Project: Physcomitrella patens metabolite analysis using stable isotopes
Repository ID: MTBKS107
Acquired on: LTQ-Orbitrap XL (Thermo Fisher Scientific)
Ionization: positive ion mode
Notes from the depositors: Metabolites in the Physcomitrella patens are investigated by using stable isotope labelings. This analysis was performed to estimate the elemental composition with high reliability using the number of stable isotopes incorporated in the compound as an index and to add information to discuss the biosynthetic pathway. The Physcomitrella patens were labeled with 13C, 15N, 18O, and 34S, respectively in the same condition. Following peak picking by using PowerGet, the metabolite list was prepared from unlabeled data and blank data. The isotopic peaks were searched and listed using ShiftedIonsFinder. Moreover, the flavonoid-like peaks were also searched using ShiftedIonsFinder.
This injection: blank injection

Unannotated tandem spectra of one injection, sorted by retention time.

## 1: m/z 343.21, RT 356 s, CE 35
m/z: 234.73, 245.31, 254.98, 297.13, 298.11, 301.91, 308.11, 311.08, 315.16, 319.87, 325.10, 326.10, 327.04, 342.88
int: 10, 5, 5, 39, 23, 43, 6, 7, 8, 9, 100, 17, 10, 12

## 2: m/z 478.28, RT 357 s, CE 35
m/z: 347.79, 359.90, 431.79, 432.64, 435.83, 436.91, 437.83, 439.59, 441.91, 443.39, 454.32, 459.89, 461.09, 461.71
int: 25, 31, 76, 19, 35, 100, 19, 17, 20, 38, 53, 95, 73, 16

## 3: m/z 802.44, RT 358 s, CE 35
m/z: 261.75, 367.40, 368.86, 369.74, 474.22, 475.27, 476.34, 477.43, 582.52, 583.54, 584.87, 585.60, 692.04, 692.97
int: 31, 5, 50, 76, 6, 12, 72, 96, 11, 44, 100, 16, 6, 8

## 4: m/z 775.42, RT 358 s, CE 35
m/z: 598.53, 752.46, 758.00
int: 81, 100, 61

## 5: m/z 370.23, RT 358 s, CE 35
m/z: 176.27, 297.22, 311.16, 324.37, 325.18, 327.12, 328.22, 329.02, 343.55, 346.36, 351.76, 353.11, 354.30, 354.98
int: 13, 13, 14, 25, 59, 13, 23, 100, 12, 12, 41, 12, 23, 45

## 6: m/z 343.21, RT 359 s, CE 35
m/z: 137.06, 261.83, 283.32, 284.38, 297.07, 297.83, 301.04, 302.09, 315.82, 325.08, 326.24, 327.11, 327.98, 328.97
int: 6, 12, 6, 9, 12, 13, 6, 36, 7, 100, 8, 40, 9, 13

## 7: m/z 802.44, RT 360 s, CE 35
m/z: 261.17, 261.92, 368.98, 369.77, 473.94, 474.94, 475.95, 477.21, 582.80, 583.67, 584.55, 585.50, 691.42, 692.31
int: 11, 20, 48, 50, 6, 9, 22, 100, 5, 23, 43, 63, 6, 8

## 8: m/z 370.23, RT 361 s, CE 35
m/z: 322.12, 324.09, 325.16, 327.07, 328.28, 329.06, 334.66, 346.68, 351.35, 352.03, 353.21, 354.03, 354.87, 355.65
int: 12, 10, 36, 18, 36, 100, 11, 14, 19, 57, 45, 24, 25, 25

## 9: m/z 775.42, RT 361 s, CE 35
m/z: 690.90
int: 100

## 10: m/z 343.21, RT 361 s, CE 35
m/z: 173.12, 223.93, 231.01, 234.91, 262.99, 280.29, 297.05, 302.04, 302.91, 325.00, 325.92, 327.09, 327.95, 329.01
int: 8, 6, 8, 23, 8, 12, 25, 65, 7, 100, 8, 10, 16, 11

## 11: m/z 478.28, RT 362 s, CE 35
m/z: 342.80, 356.25, 386.08, 431.73, 432.74, 436.00, 436.97, 438.14, 441.90, 450.45, 459.82, 461.15, 463.04, 468.82
int: 15, 19, 19, 34, 35, 14, 97, 19, 36, 17, 100, 29, 29, 17

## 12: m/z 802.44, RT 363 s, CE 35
m/z: 261.32, 261.97, 368.08, 368.85, 369.65, 475.62, 476.77, 477.55, 583.04, 584.00, 584.67, 585.31, 691.59, 692.45
int: 12, 27, 11, 24, 87, 20, 100, 63, 20, 28, 41, 54, 9, 9

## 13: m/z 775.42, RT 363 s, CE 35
m/z: 716.07, 729.07, 739.96
int: 100, 32, 23

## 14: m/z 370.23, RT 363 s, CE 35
m/z: 267.56, 272.31, 323.98, 325.24, 327.20, 328.41, 329.13, 338.66, 340.28, 343.16, 351.84, 352.90, 354.97, 358.31
int: 5, 5, 29, 21, 23, 17, 100, 4, 4, 10, 33, 6, 24, 4

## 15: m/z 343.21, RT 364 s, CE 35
m/z: 234.37, 255.03, 261.86, 297.12, 298.01, 302.01, 304.26, 311.17, 325.07, 327.15, 328.10, 328.89, 333.86, 343.29
int: 7, 7, 8, 5, 10, 28, 5, 4, 100, 24, 10, 10, 5, 13

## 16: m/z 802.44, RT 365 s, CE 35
m/z: 261.53, 262.33, 366.80, 368.88, 369.65, 474.22, 475.13, 476.15, 477.24, 582.86, 583.65, 584.48, 585.27, 692.23
int: 23, 3, 4, 44, 64, 3, 6, 40, 100, 13, 26, 48, 93, 9

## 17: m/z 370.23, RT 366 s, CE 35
m/z: 267.09, 311.31, 324.14, 325.07, 326.99, 328.04, 329.12, 334.15, 346.78, 349.28, 352.11, 353.37, 354.93, 355.93
int: 11, 21, 19, 42, 17, 10, 100, 8, 18, 12, 43, 17, 28, 15

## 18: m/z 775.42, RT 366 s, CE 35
m/z: 715.98, 732.91
int: 100, 22

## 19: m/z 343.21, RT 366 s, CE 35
m/z: 235.02, 246.21, 261.28, 282.76, 297.10, 298.28, 301.91, 303.20, 319.83, 325.02, 326.18, 327.16, 328.58, 329.31
int: 10, 12, 35, 17, 20, 84, 53, 10, 15, 100, 29, 52, 32, 14

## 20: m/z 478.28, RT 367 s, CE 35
m/z: 316.18, 369.26, 379.01, 400.60, 406.91, 414.38, 431.86, 432.72, 436.90, 437.92, 448.26, 454.34, 459.86, 461.09
int: 13, 22, 15, 11, 22, 12, 22, 32, 100, 50, 16, 30, 83, 48

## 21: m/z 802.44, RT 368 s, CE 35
m/z: 261.85, 368.67, 369.46, 474.22, 475.47, 476.29, 477.20, 582.69, 583.85, 584.74, 585.36, 690.37, 691.96, 692.90
int: 33, 25, 98, 7, 14, 36, 100, 11, 28, 54, 43, 6, 17, 8

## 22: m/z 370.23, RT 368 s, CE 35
m/z: 245.75, 278.08, 308.45, 324.06, 325.10, 327.15, 328.95, 346.18, 351.96, 352.90, 354.10, 354.93, 356.05, 369.86
int: 6, 8, 5, 17, 42, 30, 100, 11, 47, 21, 23, 19, 4, 4

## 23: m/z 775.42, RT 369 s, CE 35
m/z: 385.09, 638.32, 729.79, 757.45
int: 27, 23, 49, 100

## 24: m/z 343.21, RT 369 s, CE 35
m/z: 231.23, 280.09, 297.22, 298.15, 298.95, 301.92, 311.12, 319.68, 325.07, 326.01, 327.06, 328.01, 328.96, 333.68
int: 21, 14, 50, 24, 15, 81, 15, 18, 100, 16, 62, 51, 14, 20

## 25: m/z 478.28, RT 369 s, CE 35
m/z: 244.74, 283.85, 371.13, 385.68, 388.88, 433.73, 436.65, 437.69, 439.72, 442.95, 459.99, 462.21, 463.24, 471.17
int: 14, 9, 13, 19, 41, 12, 90, 47, 21, 11, 100, 14, 44, 18

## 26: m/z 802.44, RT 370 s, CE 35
m/z: 261.80, 368.25, 369.48, 475.49, 476.54, 477.49, 581.95, 582.66, 583.52, 584.24, 584.91, 585.59, 692.07, 693.10
int: 29, 5, 100, 20, 49, 68, 5, 5, 20, 45, 43, 39, 7, 5

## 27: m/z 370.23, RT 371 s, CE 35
m/z: 281.99, 288.51, 297.80, 307.22, 324.05, 325.08, 327.58, 328.90, 347.26, 349.62, 351.97, 353.13, 355.01, 355.93
int: 12, 21, 16, 17, 53, 40, 19, 100, 12, 17, 62, 31, 33, 65

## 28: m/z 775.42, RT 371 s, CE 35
m/z: 316.05, 729.15
int: 100, 49

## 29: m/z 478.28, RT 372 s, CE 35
m/z: 291.85, 331.77, 371.09, 432.20, 433.34, 436.64, 437.68, 440.02, 449.45, 453.46, 455.69, 459.37, 460.12, 462.86
int: 39, 45, 62, 50, 100, 100, 74, 48, 41, 47, 42, 94, 54, 66

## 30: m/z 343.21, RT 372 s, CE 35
m/z: 119.09, 234.76, 261.94, 280.07, 296.91, 298.20, 299.17, 301.81, 311.02, 316.06, 319.81, 325.06, 327.05, 327.91
int: 7, 10, 16, 12, 29, 15, 9, 25, 6, 8, 10, 100, 15, 9
